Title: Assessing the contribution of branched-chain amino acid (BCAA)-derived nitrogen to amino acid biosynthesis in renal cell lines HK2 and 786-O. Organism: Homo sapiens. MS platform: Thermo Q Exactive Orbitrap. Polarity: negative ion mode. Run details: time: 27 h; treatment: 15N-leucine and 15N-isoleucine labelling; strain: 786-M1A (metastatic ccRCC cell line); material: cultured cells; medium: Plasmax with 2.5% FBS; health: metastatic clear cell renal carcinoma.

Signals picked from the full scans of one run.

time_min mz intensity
10.80 215.045 8.5e4
10.80 130.095 7.2e4
10.80 318.021 7.0e4
10.80 191.055 6.1e4
10.80 201.076 5.5e4
10.80 565.095 5.5e4
10.82 138.019 6.2e5
10.82 116.928 4.1e5
10.82 465.989 9.4e4
10.82 117.055 8.4e4
10.82 184.061 8.2e4
10.82 156.066 7.0e4
10.82 273.991 6.5e4
10.82 231.023 5.8e4
10.84 125.900 4.7e5
10.84 205.159 1.4e5
10.84 205.831 1.1e5
10.84 244.118 7.3e4
10.84 217.835 5.9e4
10.86 301.064 5.6e5
10.86 89.037 5.2e5
10.86 114.019 5.1e5
10.86 302.061 2.8e5
10.86 132.867 9.1e4
10.86 216.829 8.3e4
10.86 345.028 7.8e4
10.86 245.102 6.7e4
10.86 223.798 5.6e4
10.88 146.024 2.1e5
10.88 369.067 1.5e5
10.88 94.993 1.3e5
10.88 207.829 6.1e4
10.88 307.114 5.8e4
10.88 141.923 5.4e4
10.91 130.050 3.3e5
10.91 133.021 1.6e5
10.91 132.023 1.6e5
10.91 99.925 1.4e5
10.91 323.046 1.3e5
10.91 132.020 1.1e5
10.91 132.017 1.0e5
10.91 483.076 9.4e4
10.91 127.040 8.7e4
10.91 264.160 7.7e4
10.91 134.894 6.6e4
10.91 134.865 5.2e4
10.91 99.081 5.2e4
10.93 157.086 1.8e5
10.93 306.992 1.6e5
10.93 216.012 9.5e4
10.93 157.050 8.7e4
10.93 265.067 8.4e4
10.93 116.934 7.8e4
10.93 385.968 6.9e4
10.93 505.058 6.2e4
10.93 169.985 5.6e4
10.93 304.114 5.3e4
10.95 288.046 7.9e5
10.95 155.009 4.2e5
10.95 231.955 3.1e5
10.95 160.061 2.0e5
10.95 194.004 1.9e5
10.95 309.031 1.6e5
10.95 173.008 1.4e5
10.95 196.069 1.3e5
10.95 111.008 1.2e5
10.95 143.975 1.1e5
10.95 173.045 1.1e5
10.95 442.068 1.0e5
10.95 474.145 9.1e4
10.95 310.028 8.1e4
10.95 464.049 7.9e4
10.95 456.083 7.2e4
10.95 188.984 7.2e4
10.95 266.064 6.5e4
10.95 232.952 6.5e4
10.95 75.008 6.3e4
10.95 461.095 6.2e4
10.95 203.055 5.3e4
10.97 383.972 4.1e5
10.97 115.920 4.0e5
10.97 187.987 2.0e5
10.97 384.969 1.3e5
10.97 154.087 1.2e5
10.97 272.053 1.1e5
10.97 166.022 1.1e5
10.97 443.065 1.1e5
10.97 465.047 7.7e4
10.97 332.009 6.6e4
10.97 500.047 6.1e4
10.97 130.087 5.6e4
10.97 116.920 5.4e4
10.99 305.995 5.1e5
10.99 143.915 1.1e5
10.99 234.157 8.8e4
10.99 132.072 7.4e4
10.99 307.125 6.5e4
10.99 479.063 6.4e4
10.99 195.001 6.2e4
11.01 112.040 2.0e5
